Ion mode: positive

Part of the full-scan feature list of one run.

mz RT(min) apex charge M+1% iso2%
612.841 0.70 1.2e2 - - -
110.002 0.71 8.2e2 - - -
223.980 0.71 6.4e2 - - -
182.957 0.71 5.4e2 - - -
640.833 0.71 5.1e2 - - -
638.833 0.71 4.1e2 - - -
639.835 0.71 4.0e2 - - -
641.827 0.71 4.0e2 - - -
111.012 0.71 3.6e2 - - -
382.907 0.71 3.1e2 - - -
413.859 0.71 2.8e2 - - -
670.784 0.71 2.7e2 - - -
225.981 0.71 2.5e2 1 22 -
384.905 0.71 2.3e2 - - -
184.956 0.71 2.1e2 - - -
183.960 0.71 1.9e2 - - -
114.992 0.71 1.7e2 - - -
128.023 0.71 1.6e2 - - -
202.968 0.71 1.5e2 - - -
151.036 0.71 1.5e2 - - -
415.857 0.71 1.4e2 - - -
201.970 0.71 1.3e2 - - -
524.868 0.71 1.2e2 - - -
700.744 0.71 1.2e2 - - -
200.967 0.72 3.9e2 - - -
112.009 0.72 3.6e2 - - -
213.910 0.72 3.6e2 - - -
671.782 0.72 3.2e2 - - -
140.962 0.72 3.0e2 - - -
669.788 0.72 3.0e2 - - -
642.825 0.72 2.9e2 - - -
672.782 0.72 2.2e2 1 64 38
224.984 0.72 2.2e2 - - -
383.907 0.72 1.9e2 - - -
414.861 0.72 1.4e2 - - -
231.919 0.72 1.3e2 - - -
526.868 0.72 1.2e2 - - -
255.931 0.72 1.1e2 - - -
385.896 0.72 1.1e2 - - -
644.811 0.72 1.1e2 - - -
214.912 0.72 1.0e2 - - -
444.805 0.72 1.0e2 - - -
701.740 0.72 9.5e1 - - -
254.933 0.73 3.2e2 - - -
268.938 0.73 1.9e2 - - -
112.972 0.73 1.2e2 - - -
270.935 0.73 1.0e2 - - -
702.739 0.73 9.4e1 - - -
269.941 0.73 8.9e1 - - -
299.886 0.74 1.3e2 - - -
322.850 0.76 4.8e2 - - -
460.735 0.78 2.7e2 - - -
526.721 0.78 2.6e2 - - -
274.863 0.78 2.4e2 - - -
190.911 0.78 9.1e1 - - -
458.740 0.79 5.1e2 - - -
208.880 0.79 4.8e2 - - -
380.746 0.79 4.8e2 - - -
632.601 0.79 3.6e2 - - -
544.690 0.79 3.5e2 - - -
716.557 0.79 2.9e2 - - -
464.700 0.79 2.5e2 - - -
718.550 0.79 2.4e2 - - -
800.505 0.79 2.0e2 - - -
550.652 0.79 1.5e2 - - -
290.832 0.79 2.5e3 - - -
206.876 0.79 1.6e3 - - -
122.925 0.79 1.0e3 - - -
292.834 0.79 9.4e2 - - -
124.926 0.79 2.1e2 - - -
294.829 0.79 1.4e2 - - -
374.790 0.79 1.2e2 - - -
876.448 0.79 1.1e2 - - -
618.621 0.79 9.7e1 - - -
208.967 0.81 6.9e2 - - -
204.866 0.82 3.2e2 - - -
185.029 0.83 1.0e3 - - -
104.103 0.83 6.7e2 - - -
222.024 0.83 2.3e2 - - -
171.014 0.83 2.2e2 - - -
340.788 0.83 1.6e2 - - -
174.893 0.84 1.8e2 - - -
296.055 0.84 1.6e2 - - -
105.115 0.84 1.3e2 - - -
446.738 0.84 1.2e2 - - -
147.075 0.85 4.9e2 - - -
305.120 0.85 1.2e2 - - -
310.811 0.85 1.2e2 - - -
148.056 0.85 6.8e2 - - -
130.046 0.85 6.3e2 - - -
102.059 0.85 2.1e2 - - -
149.065 0.85 8.9e1 - - -
215.013 0.86 2.6e2 - - -
104.074 0.86 2.2e2 - - -
134.050 0.86 9.2e1 - - -
219.020 0.87 1.2e2 - - -
455.085 0.89 7.8e2 1 20 -
138.051 0.90 5.5e2 - - -
293.048 0.90 9.0e2 - - -
516.967 0.90 1.8e2 - - -
490.144 0.91 5.5e2 - - -
148.060 0.91 5.2e2 - - -
116.070 0.91 4.7e2 - - -
489.158 0.91 2.3e2 - - -
147.078 0.91 2.3e2 - - -
543.091 0.93 1.2e3 1 21 14
348.048 0.93 1.2e3 - - -
335.046 0.93 4.2e2 - - -
276.107 0.93 4.1e2 - - -
127.041 0.93 2.5e2 - - -
343.105 0.93 2.4e2 - - -
277.096 0.93 1.9e2 - - -
145.049 0.93 1.5e2 - - -
484.086 0.93 1.4e2 - - -
161.090 0.93 1.4e2 - - -
867.181 0.93 1.2e2 - - -
289.079 0.93 1.2e2 - - -
1047.201 0.93 9.6e1 - - -
1065.214 0.94 2.3e2 1 39 -
503.175 0.94 2.1e2 - - -
707.155 0.94 1.2e2 - - -
696.166 0.94 9.8e1 - - -
332.119 0.94 9.2e1 - - -
381.041 0.95 3.4e3 - - -
382.054 0.95 1.2e3 - - -
383.055 0.95 9.8e2 1 17 -
723.136 0.95 5.1e2 1 34 16
365.084 0.95 4.6e2 - - -
613.114 0.95 1.6e2 1 23 -
643.118 0.95 1.2e2 - - -
265.004 0.95 9.6e1 - - -
460.174 0.96 3.1e2 - - -
277.020 0.96 3.0e2 - - -
229.146 0.96 1.0e2 - - -
134.047 0.96 9.5e1 - - -
118.088 0.97 3.1e2 - - -
516.970 0.97 1.8e2 - - -
242.981 0.98 4.0e2 - - -
859.046 0.98 1.3e2 1 37 -
623.018 0.98 1.3e2 - - -
277.023 1.01 2.1e2 - - -
382.057 1.23 1.2e2 - - -
277.090 1.29 9.6e1 - - -
118.088 1.32 2.7e2 - - -
484.083 1.33 3.3e2 - - -
364.050 1.33 1.5e2 - - -
219.095 1.33 1.3e2 - - -
146.094 1.33 9.6e1 - - -
348.048 1.34 1.2e3 1 23 -
150.058 1.43 1.6e2 - - -
133.035 1.44 1.0e2 - - -
242.982 1.50 2.0e2 - - -
169.011 1.50 1.6e2 - - -
393.960 1.52 3.0e2 1 18 -
129.019 1.52 3.0e2 - - -
437.948 1.52 2.8e2 - - -
438.953 1.52 2.5e2 1 20 33
139.003 1.52 2.5e2 - - -
408.996 1.52 1.3e2 - - -
111.012 1.52 9.6e1 - - -
157.012 1.53 8.8e1 - - -
337.072 1.55 1.9e2 2 28 -
165.051 1.79 4.6e2 - - -
123.045 1.79 4.2e2 1 12 1
643.121 1.80 5.6e2 1 23 9
322.067 1.80 5.0e2 2 35 -
330.045 1.81 1.4e2 1 14 -
514.091 1.81 1.3e2 1 24 -
130.052 1.81 1.2e2 - - -
323.067 1.81 1.1e2 2 30 -
332.118 1.84 2.4e2 1 25 -
229.148 1.85 1.1e2 - - -
613.113 1.87 7.6e2 1 36 22
307.062 1.88 6.8e2 - - -
182.075 1.88 6.1e2 1 16 -
307.569 1.88 2.4e2 - - -
136.076 1.88 2.1e2 - - -
308.069 1.88 2.1e2 - - -
355.055 1.88 1.3e2 - - -
147.046 1.88 9.1e1 - - -
484.079 1.89 2.4e2 - - -
101.026 1.89 1.7e2 1 11 -
346.037 1.89 1.6e2 - - -
130.050 1.89 9.8e1 - - -
407.973 1.89 9.2e1 - - -
170.043 1.92 1.1e2 - - -
132.102 1.95 3.6e2 - - -
348.051 1.95 3.5e2 1 14 -
269.098 1.98 4.8e2 - - -
136.061 1.98 4.0e2 - - -
132.099 2.04 5.4e2 - - -
152.056 2.05 1.1e2 - - -
346.098 2.11 1.5e2 - - -
334.146 2.12 9.7e1 1 19 -
229.148 2.16 1.8e2 - - -
167.089 2.55 1.5e2 - - -
121.087 2.55 1.2e2 - - -
384.093 2.64 2.4e2 - - -
203.136 2.66 8.8e1 - - -
281.140 2.67 1.5e2 - - -
220.109 2.71 5.1e2 - - -
308.077 2.71 1.2e2 - - -
219.046 2.77 1.9e2 - - -
404.128 2.77 1.3e2 - - -
219.044 2.84 2.3e2 - - -
259.033 2.85 1.0e2 - - -
203.136 2.86 1.2e2 1 12 -
259.037 2.86 8.9e1 - - -
474.141 2.92 9.1e2 - - -
319.125 2.93 9.6e1 - - -
501.090 3.05 3.1e2 - - -
235.137 3.10 2.4e2 - - -
229.148 3.11 9.5e1 - - -
448.163 3.14 1.1e3 1 26 -
700.100 3.15 1.2e2 - - -
205.091 3.20 3.9e2 1 16 -
189.069 3.20 1.6e2 - - -
307.156 3.23 1.8e2 - - -
561.201 3.26 4.4e2 1 35 7
359.209 3.30 1.2e2 - - -
338.072 3.31 1.0e2 - - -
231.163 3.35 2.3e2 - - -
611.117 3.50 1.8e2 - - -
347.114 3.55 1.9e2 - - -
703.160 3.55 1.1e2 - - -
363.093 3.55 9.7e1 - - -
438.163 3.57 1.8e2 1 20 -
582.110 3.60 3.0e3 1 29 6
1161.187 3.60 4.0e2 - - -
563.099 3.60 2.0e2 1 30 -
580.096 3.60 1.8e2 - - -
1742.268 3.60 9.8e1 - - -
1215.091 3.60 9.7e1 - - -
613.090 3.61 1.4e2 1 23 11
579.090 3.62 1.2e2 - - -
436.149 3.62 9.4e1 - - -
177.053 3.64 1.7e2 - - -
449.081 3.66 1.5e2 - - -
467.090 3.67 1.5e2 - - -
401.137 3.71 1.2e2 - - -
743.148 3.71 9.4e1 1 30 -
158.962 3.75 8.9e1 - - -
408.157 3.76 2.7e2 - - -
595.123 3.77 2.9e2 - - -
581.072 3.80 7.1e3 - - -
582.110 3.80 4.8e3 1 37 9
1161.184 3.80 4.4e2 1 61 -
1741.268 3.80 4.0e2 1 88 -
580.100 3.80 3.2e2 - - -
563.098 3.80 2.8e2 - - -
582.831 3.80 1.5e2 - - -
582.650 3.80 1.4e2 - - -
579.092 3.81 2.2e2 - - -
613.098 3.81 1.8e2 1 40 -
1214.088 3.81 1.2e2 1 118 -
608.063 3.81 9.5e1 2 55 -
406.141 3.82 1.8e2 - - -
727.147 3.83 9.9e1 1 41 -
408.156 3.85 3.7e2 - - -
245.178 3.86 1.9e2 - - -
1145.192 3.87 2.0e2 - - -
566.115 3.88 2.9e3 1 31 -
547.105 3.88 2.7e2 1 26 -
1129.198 3.89 1.2e2 - - -
233.079 3.90 1.1e2 - - -
612.120 3.92 4.9e3 1 37 10
449.078 3.92 4.1e2 - - -
1221.202 3.92 3.0e2 1 54 28
665.032 3.92 1.6e2 1 30 -
1274.106 3.92 1.4e2 1 101 -
610.106 3.93 3.1e2 - - -
664.019 3.93 1.8e2 - - -
643.103 3.93 1.7e2 1 40 -
665.027 3.93 1.6e2 1 30 -
609.095 3.93 1.5e2 - - -
633.099 3.93 9.5e1 - - -
515.104 3.94 1.4e2 - - -
727.153 3.97 2.2e2 1 31 -
757.159 3.97 1.5e2 - - -
291.164 3.99 1.1e2 - - -
595.120 4.00 4.0e2 - - -
337.040 4.01 2.7e2 1 19 -
610.217 4.03 9.0e1 - - -
652.760 4.03 1.5e2 1 26 -
566.113 4.06 5.3e3 1 34 7
547.104 4.06 5.3e2 1 31 -
1129.199 4.06 4.0e2 1 58 23
1693.280 4.06 3.9e2 1 87 -
956.052 4.07 1.1e2 1 94 -
437.967 4.08 1.1e2 - - -
341.063 4.09 2.6e2 - - -
730.995 4.09 1.5e2 - - -
1068.008 4.09 1.3e2 1 107 -
450.081 4.12 1.0e3 1 27 -
431.070 4.12 1.1e2 - - -
773.125 4.14 1.0e2 1 38 -
547.105 4.15 3.6e2 1 27 -
565.090 4.16 6.1e3 - - -
566.115 4.16 3.3e3 1 31 7
1129.210 4.16 1.5e2 1 59 -
587.098 4.17 1.1e2 - - -
181.048 4.19 1.1e2 - - -
595.117 4.21 2.7e3 - - -
611.113 4.25 1.2e2 - - -
648.026 4.28 2.1e2 - - -
596.673 4.28 1.8e2 - - -
649.038 4.28 1.8e2 1 26 28
598.360 4.28 9.7e1 - - -
596.125 4.29 5.0e3 1 36 10
433.086 4.29 5.7e2 1 24 -
1242.118 4.29 1.8e2 1 84 -
617.103 4.30 9.7e1 1 38 -
480.189 4.34 7.2e2 - - -
179.069 4.38 1.1e2 - - -
811.053 4.38 9.1e1 1 39 -
758.138 4.39 4.3e3 1 32 9
565.114 4.39 3.8e2 1 36 -
756.131 4.39 1.2e2 - - -
788.146 4.41 3.2e3 1 34 9
1411.250 4.41 1.5e2 1 67 -
678.041 4.41 1.3e2 - - -
482.205 4.42 7.0e2 1 31 -
463.092 4.42 3.2e2 1 26 -
819.125 4.42 1.2e2 - - -
626.135 4.43 4.4e3 1 40 9
535.104 4.44 5.1e2 - - -
679.047 4.44 1.3e2 1 37 -
535.109 4.45 6.2e2 1 32 -
579.131 4.45 9.9e1 - - -
480.190 4.46 6.1e2 1 29 -
482.205 4.50 4.9e2 - - -
683.090 4.52 1.6e3 1 34 11
653.081 4.52 1.8e2 - - -
715.084 4.52 9.7e1 - - -
595.121 4.54 7.2e2 1 30 -
279.162 4.55 9.7e1 - - -
433.084 4.56 9.1e2 1 29 -
757.137 4.57 2.5e2 - - -
787.143 4.59 2.3e2 - - -
581.108 4.62 3.6e2 1 31 -
340.059 4.63 1.2e2 - - -
503.157 4.65 6.5e2 1 30 8
669.115 4.65 3.9e2 1 34 11
311.114 4.65 1.9e2 1 30 -
341.122 4.65 1.7e2 - - -
538.192 4.65 1.3e2 - - -
757.135 4.66 7.4e2 1 39 11
593.107 4.66 2.3e2 1 35 -
609.138 4.67 1.0e2 - - -
787.143 4.68 2.9e2 1 46 15
147.045 4.68 1.8e2 - - -
463.092 4.72 8.5e2 1 27 -
450.080 4.73 1.0e3 - - -
897.132 4.73 1.9e2 1 47 -
448.071 4.73 1.5e2 - - -
287.043 4.73 1.5e2 - - -
449.070 4.74 2.6e3 - - -
655.139 4.75 2.0e2 1 44 -
479.086 4.76 5.7e2 - - -
321.045 4.77 3.0e2 - - -
577.111 4.79 8.9e1 - - -
158.961 4.81 8.9e1 - - -
802.159 4.85 6.4e3 1 30 8
855.067 4.85 1.1e2 - - -
1571.269 4.85 1.2e2 1 77 47
742.144 4.86 2.9e3 1 33 9
493.099 4.86 8.7e2 1 26 -
332.069 4.86 2.0e2 - - -
772.148 4.87 7.8e3 1 31 8
1542.269 4.87 1.2e2 - - -
824.063 4.88 1.1e2 - - -
793.129 4.89 1.0e2 - - -
385.107 4.90 1.1e2 - - -
655.135 4.91 6.1e2 1 34 -
347.059 4.91 1.9e2 - - -
509.096 4.91 1.0e2 1 26 -
595.119 4.92 1.0e2 - - -
515.119 4.95 5.4e2 1 27 -
207.062 4.95 1.0e2 - - -
579.127 4.96 5.8e2 1 31 18
567.127 4.96 1.0e2 - - -
700.132 4.99 1.4e2 1 34 -
671.141 5.01 1.0e2 1 42 -
671.132 5.01 9.2e1 - - -
569.275 5.02 1.7e2 2 71 -
639.141 5.03 3.7e3 1 34 9
594.228 5.03 1.0e2 - - -
701.122 5.03 1.0e2 1 53 -
609.135 5.06 1.2e3 1 32 8
655.136 5.06 1.4e2 - - -
577.110 5.10 9.8e2 1 32 -
625.129 5.12 7.2e2 1 35 8
317.015 5.12 3.3e2 - - -
447.157 5.12 1.4e2 - - -
741.141 5.12 1.2e3 1 37 13
569.147 5.13 2.0e2 - - -
595.124 5.14 3.4e2 - - -
787.142 5.14 1.9e2 - - -
596.139 5.14 1.1e2 - - -
801.150 5.16 4.1e2 1 43 20
